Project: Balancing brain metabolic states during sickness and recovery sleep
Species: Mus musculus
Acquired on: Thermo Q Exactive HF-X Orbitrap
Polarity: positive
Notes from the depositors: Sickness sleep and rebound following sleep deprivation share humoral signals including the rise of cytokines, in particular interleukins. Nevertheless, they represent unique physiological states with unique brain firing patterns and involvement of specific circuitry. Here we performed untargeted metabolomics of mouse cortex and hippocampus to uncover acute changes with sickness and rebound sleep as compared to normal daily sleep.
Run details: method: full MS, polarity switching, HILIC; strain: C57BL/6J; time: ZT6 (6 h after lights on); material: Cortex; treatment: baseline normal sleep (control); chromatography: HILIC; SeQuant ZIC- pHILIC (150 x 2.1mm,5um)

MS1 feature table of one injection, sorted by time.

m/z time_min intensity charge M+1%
282.1460 7.29 9.9e5 1 12
75.0755 7.31 4.1e6 - -
176.9711 7.31 2.4e6 - -
117.0674 7.31 3.6e5 - -
707.0746 7.31 2.7e5 - -
713.0658 7.33 3.2e6 1 20
711.0688 7.33 2.8e6 1 15
717.0599 7.33 1.3e6 - -
719.0570 7.33 5.6e5 - -
340.0468 7.33 4.6e5 - -
285.0466 7.33 3.4e5 - -
874.0722 7.33 2.9e5 1 79
240.1089 7.33 2.8e5 - -
198.0888 7.34 2.0e6 - -
134.1175 7.34 1.7e6 1 9
709.0716 7.34 1.4e6 1 12
193.9977 7.34 1.0e6 - -
116.0802 7.34 7.3e5 - -
338.0497 7.34 5.7e5 - -
179.0404 7.34 4.7e5 - -
177.0434 7.34 3.6e5 - -
553.0580 7.34 2.6e5 - -
116.0601 7.36 1.3e6 - -
116.0806 7.36 1.1e6 - -
155.0102 7.36 9.5e5 - -
228.0713 7.36 2.9e5 - -
157.0243 7.36 2.5e5 - -
70.0651 7.38 5.0e6 1 4
97.0049 7.38 3.5e5 - -
163.1109 7.38 3.4e5 - -
121.0874 7.40 1.4e6 - -
237.1474 7.40 2.6e5 - -
231.1701 7.42 2.8e6 1 10
333.1718 7.42 1.3e6 - -
327.1580 7.42 1.1e6 1 11
122.0864 7.44 3.3e6 - -
212.0974 7.44 2.3e6 - -
122.0736 7.44 1.3e6 - -
122.0869 7.44 1.2e6 - -
121.0811 7.46 3.2e6 - -
